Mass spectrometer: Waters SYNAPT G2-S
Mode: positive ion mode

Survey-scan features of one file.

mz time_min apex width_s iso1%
548.3459 0.41 5.8e3 10 -
525.6724 0.41 5.4e3 8 120
547.7699 0.41 4.7e3 9 55
525.6985 0.41 4.7e3 9 -
525.8027 0.41 4.5e3 7 -
610.1534 0.41 4.4e3 9 27
401.1445 0.41 4.1e3 15 27
548.2482 0.41 3.9e3 11 -
561.1616 0.41 3.9e3 14 44
661.1163 0.41 2.9e3 10 36
547.5046 0.41 2.7e3 14 85
397.3816 0.41 2.7e3 13 -
605.3077 0.41 2.4e3 12 -
526.7485 0.41 2.3e3 8 -
547.6020 0.41 2.2e3 8 -
525.0480 0.41 2.1e3 6 -
585.1404 0.41 2.0e3 10 -
547.8339 0.41 2.0e3 6 -
526.7127 0.41 1.9e3 10 -
526.4737 0.41 1.9e3 15 151
526.6359 0.41 1.9e3 9 -
667.1340 0.41 1.8e3 9 -
547.9189 0.41 1.8e3 15 93
547.6867 0.41 1.7e3 14 -
461.1856 0.41 1.6e3 9 -
583.1464 0.41 1.6e3 13 -
547.6262 0.41 1.5e3 9 -
601.1239 0.41 1.5e3 8 -
527.0267 0.41 1.5e3 13 -
525.0118 0.41 1.4e3 9 -
549.2641 0.41 1.1e3 15 -
251.0810 0.41 1.1e3 7 -
637.2297 0.43 5.3e3 13 41
539.2792 0.43 4.2e3 9 68
526.9906 0.43 3.2e3 10 -
615.3360 0.43 3.1e3 12 38
553.3910 0.43 2.9e3 16 49
527.1539 0.43 2.8e3 14 -
599.1249 0.43 2.8e3 11 -
527.0356 0.43 2.7e3 8 -
547.9495 0.43 2.5e3 14 -
689.1117 0.43 2.4e3 10 -
548.5363 0.43 2.3e3 11 -
547.3923 0.43 1.6e3 10 -
526.9200 0.43 1.5e3 9 -
699.0669 0.43 1.5e3 9 -
548.4652 0.43 1.4e3 6 92
547.6957 0.43 1.4e3 9 157
456.1273 0.43 1.2e3 14 -
526.8728 0.43 1.2e3 7 -
525.2389 0.45 9.7e3 14 -
663.4520 0.45 6.0e3 15 51
525.6398 0.45 4.8e3 5 -
548.1212 0.45 2.8e3 8 52
547.4746 0.45 2.4e3 14 -
547.8170 0.45 2.0e3 7 -
548.4067 0.45 1.9e3 18 -
542.3717 0.45 1.8e3 9 65
442.1688 0.45 1.7e3 11 -
548.6978 0.45 1.4e3 5 -
395.3660 0.45 1.3e3 9 -
548.6540 0.45 1.2e3 17 77
549.2390 0.45 8.8e2 7 -
563.1567 0.47 3.1e5 21 29
685.4337 0.47 4.2e3 13 51
531.4064 0.47 4.2e3 14 42
599.3636 0.47 3.3e3 16 38
575.3902 0.47 1.5e3 10 -
607.3055 0.47 1.3e3 7 -
607.3892 0.47 1.2e3 7 -
523.3776 0.47 1.0e3 13 -
611.2840 0.47 7.1e2 8 -
410.2206 0.47 6.4e2 15 -
385.1722 0.48 6.5e3 17 20
548.3537 0.48 2.2e3 7 -
534.3856 0.48 2.1e3 10 63
547.5828 0.48 2.0e3 7 -
216.9842 0.48 1.1e3 10 -
556.4375 0.48 1.0e3 9 -
515.4116 0.52 1.1e5 13 29
143.0163 0.52 2.2e3 14 -
595.3521 0.52 1.4e3 15 -
538.2528 0.52 6.7e2 13 -
537.3937 0.54 7.2e5 16 30
329.2139 0.54 6.8e3 17 23
647.4568 0.54 3.7e3 20 46
521.4196 0.54 2.3e3 12 32
535.3815 0.54 1.3e3 11 -
347.2244 0.54 1.2e3 15 -
538.3174 0.54 1.1e3 5 -
538.4937 0.54 1.0e3 13 -
583.3873 0.54 6.8e2 12 -
597.3500 0.54 6.6e2 10 -
538.5563 0.54 6.0e2 12 -
547.3671 0.54 5.2e2 6 -
560.4670 0.55 1.0e3 5 41
701.4071 0.55 8.2e2 6 -
538.5293 0.55 5.5e2 7 -
558.4535 0.55 4.4e2 7 -
537.7959 0.55 4.2e2 8 -
